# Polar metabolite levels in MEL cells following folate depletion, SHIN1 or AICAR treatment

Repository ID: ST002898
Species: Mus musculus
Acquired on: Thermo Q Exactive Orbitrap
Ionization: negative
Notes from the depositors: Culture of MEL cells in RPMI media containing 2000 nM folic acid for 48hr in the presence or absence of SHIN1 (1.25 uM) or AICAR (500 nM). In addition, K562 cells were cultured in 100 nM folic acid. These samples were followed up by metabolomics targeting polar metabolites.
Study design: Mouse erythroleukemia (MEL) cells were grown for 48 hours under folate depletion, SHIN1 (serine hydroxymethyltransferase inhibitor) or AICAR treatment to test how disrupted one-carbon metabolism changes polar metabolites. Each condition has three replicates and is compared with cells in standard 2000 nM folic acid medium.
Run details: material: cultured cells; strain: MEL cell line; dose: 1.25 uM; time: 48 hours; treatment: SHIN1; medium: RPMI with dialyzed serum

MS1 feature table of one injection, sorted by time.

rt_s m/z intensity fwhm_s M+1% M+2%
708 377.014 1.8e5 16 - -
708 174.004 1.8e5 16 - -
708 275.051 1.6e5 14 - -
708 243.472 1.5e5 16 - -
708 371.997 1.4e5 9 - -
708 126.019 1.3e5 28 - -
708 332.062 1.1e5 16 - -
708 128.983 1.1e5 21 - -
708 141.067 1.1e5 14 - -
708 102.019 1.1e5 18 - -
708 100.988 9.9e4 21 - -
708 353.053 9.4e4 11 - -
708 159.077 7.8e4 12 - -
708 124.988 6.1e4 30 - -
710 390.981 4.6e5 11 - -
710 312.007 3.8e5 14 - -
710 147.030 2.7e5 69 - -
710 465.982 2.4e5 14 - -
710 316.031 2.3e5 18 - -
710 244.952 1.9e5 14 - -
710 96.977 1.8e5 28 - -
710 329.986 1.6e5 9 - -
710 371.089 1.6e5 14 - -
710 256.970 1.5e5 11 - -
710 389.985 1.2e5 9 - -
710 116.035 9.6e4 55 - -
710 148.964 8.8e4 14 - -
710 88.984 7.8e4 16 - -
710 288.072 6.8e4 23 - -
710 487.951 6.6e4 9 - -
710 282.993 6.1e4 32 - -
713 307.011 6.5e5 14 9 -
713 72.993 5.5e5 14 - -
713 162.004 3.7e5 14 - -
713 306.015 1.7e5 11 - -
713 434.038 1.5e5 16 - -
713 743.188 1.5e5 14 - -
713 333.057 1.0e5 14 - -
713 277.000 9.3e4 16 - -
713 148.967 7.3e4 16 - -
713 371.933 6.2e4 9 - -
715 233.011 9.1e5 14 9 -
715 128.968 5.8e5 14 11 15
715 132.995 3.5e5 11 - -
715 588.075 3.1e5 16 - -
715 232.014 2.3e5 14 - -
715 376.894 2.0e5 11 - -
715 138.987 2.0e5 14 - -
715 293.955 1.9e5 11 - -
715 611.198 1.7e5 11 - -
715 301.020 1.6e5 18 - -
715 204.979 1.5e5 11 - -
715 338.966 1.5e5 18 - -
715 272.088 1.4e5 16 - -
715 380.543 1.4e5 14 - -
715 230.537 1.3e5 25 - -
715 299.915 1.3e5 9 - -
715 200.952 1.2e5 11 - -
715 203.043 1.2e5 7 - -
715 300.913 1.2e5 11 - -
715 363.020 1.0e5 23 - -
715 152.534 1.0e5 11 - -
715 202.941 9.8e4 14 - -
715 186.965 9.3e4 14 - -
715 322.971 9.0e4 18 - -
715 142.051 8.5e4 124 - -
715 340.981 8.1e4 9 - -
715 131.998 7.9e4 11 - -
715 779.130 7.1e4 9 - -
715 251.004 6.7e4 18 - -
715 452.082 6.5e4 11 - -
715 275.088 6.1e4 14 - -
717 209.975 8.9e5 14 - -
717 633.129 8.4e5 16 31 9
717 110.970 4.3e5 14 - -
717 88.004 3.7e5 78 - -
717 221.938 3.6e5 11 - -
717 269.942 3.5e5 16 - -
717 88.985 3.5e5 9 - -
717 462.082 3.4e5 21 19 -
717 200.965 3.3e5 16 - -
717 318.083 2.6e5 34 - -
717 290.946 2.5e5 14 - -
717 211.971 2.4e5 14 22 -
717 269.014 2.2e5 18 - -
717 334.022 2.0e5 11 - -
717 198.954 1.7e5 30 - -
717 88.992 1.7e5 11 - -
717 304.060 1.5e5 14 - -
717 323.966 1.4e5 9 - -
717 314.946 1.2e5 14 - -
717 293.533 1.1e5 11 - -
717 272.935 1.1e5 16 - -
717 89.010 1.1e5 11 - -
717 616.150 1.0e5 14 - -
717 144.945 9.6e4 16 - -
717 201.051 7.6e4 11 - -
717 649.100 7.2e4 11 - -
717 639.136 7.2e4 16 - -
717 278.015 6.9e4 14 - -
